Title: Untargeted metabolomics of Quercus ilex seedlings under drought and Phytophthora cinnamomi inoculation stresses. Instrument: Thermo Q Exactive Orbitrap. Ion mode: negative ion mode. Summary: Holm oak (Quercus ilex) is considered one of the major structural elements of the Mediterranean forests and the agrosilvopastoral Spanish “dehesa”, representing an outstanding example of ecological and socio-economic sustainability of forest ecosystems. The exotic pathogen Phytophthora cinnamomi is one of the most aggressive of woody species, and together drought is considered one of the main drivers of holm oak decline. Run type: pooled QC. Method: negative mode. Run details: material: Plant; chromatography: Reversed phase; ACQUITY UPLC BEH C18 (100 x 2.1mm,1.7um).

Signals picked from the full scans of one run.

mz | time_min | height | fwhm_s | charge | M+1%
533.3474 | 9.39 | 3.5e6 | 3 | 1 | 32
487.3420 | 9.39 | 3.1e6 | 2 | 1 | 33
555.3292 | 9.40 | 1.5e6 | 2 | 1 | 35
112.9815 | 9.40 | 3.1e6 | 11 | - | -
99.9255 | 9.40 | 7.4e5 | 1 | - | -
825.4631 | 9.43 | 5.0e6 | 3 | 1 | 51
893.4504 | 9.43 | 1.7e6 | 3 | 1 | 48
91.0035 | 9.44 | 4.8e6 | 2 | - | -
360.2749 | 9.45 | 1.0e6 | 2 | 1 | 17
101.9336 | 9.45 | 2.8e6 | 5 | - | -
99.9256 | 9.46 | 8.1e5 | 5 | - | -
91.0035 | 9.47 | 5.7e6 | 2 | - | -
112.9895 | 9.47 | 2.8e6 | 11 | - | -
413.2538 | 9.49 | 8.0e5 | 3 | 1 | 27
98.9390 | 9.50 | 8.5e5 | 23 | - | -
113.5547 | 9.52 | 8.7e5 | 2 | - | -
112.4199 | 9.53 | 9.4e5 | 2 | - | -
113.5561 | 9.53 | 9.4e5 | 1 | - | -
89.0243 | 9.54 | 8.4e5 | 12 | - | -
91.0035 | 9.55 | 5.3e6 | 3 | - | -
144.9232 | 9.55 | 3.4e6 | 7 | - | -
102.9566 | 9.57 | 1.9e6 | 63 | - | -
99.9256 | 9.57 | 8.6e5 | 8 | - | -
269.1309 | 9.57 | 9.2e5 | 3 | 1 | 16
101.9336 | 9.58 | 3.0e6 | 4 | - | -
113.5563 | 9.60 | 9.3e5 | 2 | - | -
112.4198 | 9.60 | 9.3e5 | 2 | - | -
101.9336 | 9.60 | 2.7e6 | 6 | - | -
112.9813 | 9.61 | 3.7e6 | 7 | - | -
221.1544 | 9.63 | 1.7e6 | 3 | 1 | 18
112.9817 | 9.63 | 3.8e6 | 7 | - | -
91.0035 | 9.64 | 5.5e6 | 5 | - | -
112.9896 | 9.64 | 3.0e6 | 10 | - | -
184.9156 | 9.65 | 9.6e5 | 182 | - | -
291.1963 | 9.67 | 1.0e6 | 3 | 1 | 20
474.2983 | 9.67 | 8.1e5 | 2 | 1 | 25
197.9629 | 9.68 | 1.5e6 | 7 | - | -
78.9589 | 9.69 | 1.8e6 | 1 | - | -
112.9815 | 9.70 | 3.8e6 | 10 | - | -
113.5551 | 9.70 | 7.9e5 | 4 | - | -
361.1991 | 9.72 | 3.2e6 | 3 | 1 | 18
101.9336 | 9.72 | 3.0e6 | 5 | - | -
429.1863 | 9.72 | 1.5e6 | 3 | 1 | 20
365.1396 | 9.72 | 1.2e6 | 4 | 1 | 18
210.8837 | 9.73 | 1.8e6 | 1 | - | -
132.8677 | 9.73 | 1.4e6 | 4 | - | -
212.8814 | 9.73 | 1.1e6 | 2 | - | -
91.0035 | 9.73 | 4.8e6 | 3 | - | -
144.9232 | 9.76 | 3.3e6 | 7 | - | -
78.9589 | 9.77 | 1.8e6 | 6 | - | -
250.1445 | 9.80 | 6.3e6 | 2 | 1 | 13
91.0035 | 9.80 | 5.4e6 | 9 | - | -
101.9336 | 9.80 | 3.3e6 | 11 | - | -
669.3484 | 9.80 | 1.5e6 | 4 | 1 | 37
99.9256 | 9.80 | 9.8e5 | 13 | - | -
98.9390 | 9.80 | 9.6e5 | 18 | - | -
315.2535 | 9.82 | 8.8e5 | 2 | 1 | 20
78.9589 | 9.84 | 1.8e6 | 5 | - | -
241.0718 | 9.84 | 9.3e5 | 22 | - | -
98.9390 | 9.85 | 8.5e5 | 2 | - | -
112.9818 | 9.87 | 3.5e6 | 8 | - | -
144.9232 | 9.88 | 3.9e6 | 9 | - | -
210.8837 | 9.90 | 1.0e6 | 1 | - | -
78.9589 | 9.91 | 1.7e6 | 2 | - | -
99.9255 | 9.92 | 9.3e5 | 1 | - | -
112.4203 | 9.93 | 1.1e6 | 1 | - | -
113.5545 | 9.93 | 1.1e6 | 1 | - | -
78.9589 | 9.94 | 1.7e6 | 1 | - | -
295.2273 | 9.94 | 2.5e6 | 3 | 1 | 23
333.1348 | 9.95 | 4.2e6 | 2 | 1 | 15
144.9232 | 9.95 | 3.5e6 | 4 | - | -
401.1220 | 9.95 | 1.3e6 | 2 | 1 | 15
99.9256 | 9.95 | 8.8e5 | 3 | - | -
101.9337 | 9.96 | 2.9e6 | 1 | - | -
98.9390 | 9.96 | 9.3e5 | 5 | - | -
89.0243 | 9.97 | 8.5e5 | 13 | - | -
669.3485 | 9.99 | 9.6e5 | 2 | 1 | 34
297.1524 | 10.00 | 7.1e6 | 5 | 1 | 17
101.9336 | 10.00 | 3.2e6 | 2 | - | -
773.3358 | 10.02 | 1.2e6 | 2 | 1 | 38
789.3516 | 10.02 | 6.7e6 | 3 | 1 | 41
166.9934 | 10.02 | 4.4e6 | 5 | - | -
249.9634 | 10.02 | 3.9e6 | 23 | - | -
154.9734 | 10.02 | 3.2e6 | 4 | - | -
857.3390 | 10.02 | 1.9e6 | 3 | 1 | 45
152.9779 | 10.02 | 8.4e5 | 11 | - | -
279.1632 | 10.02 | 7.7e5 | 3 | - | -
379.1554 | 10.04 | 1.6e6 | 13 | 1 | 25
91.0035 | 10.05 | 5.4e6 | 8 | - | -
131.9441 | 10.06 | 1.8e6 | 57 | - | -
99.9256 | 10.06 | 9.5e5 | 6 | - | -
144.9232 | 10.08 | 3.7e6 | 9 | - | -
89.0243 | 10.08 | 7.5e5 | 6 | - | -
419.3008 | 10.09 | 7.7e5 | 2 | 1 | 29
613.2798 | 10.09 | 1.2e6 | 2 | 1 | 58
562.3141 | 10.10 | 5.6e6 | 2 | 1 | 33
630.3015 | 10.10 | 9.0e5 | 2 | 1 | 30
789.3516 | 10.11 | 5.5e6 | 2 | 1 | 41
857.3390 | 10.11 | 1.7e6 | 2 | 1 | 43
773.3358 | 10.11 | 1.1e6 | 2 | 1 | 36
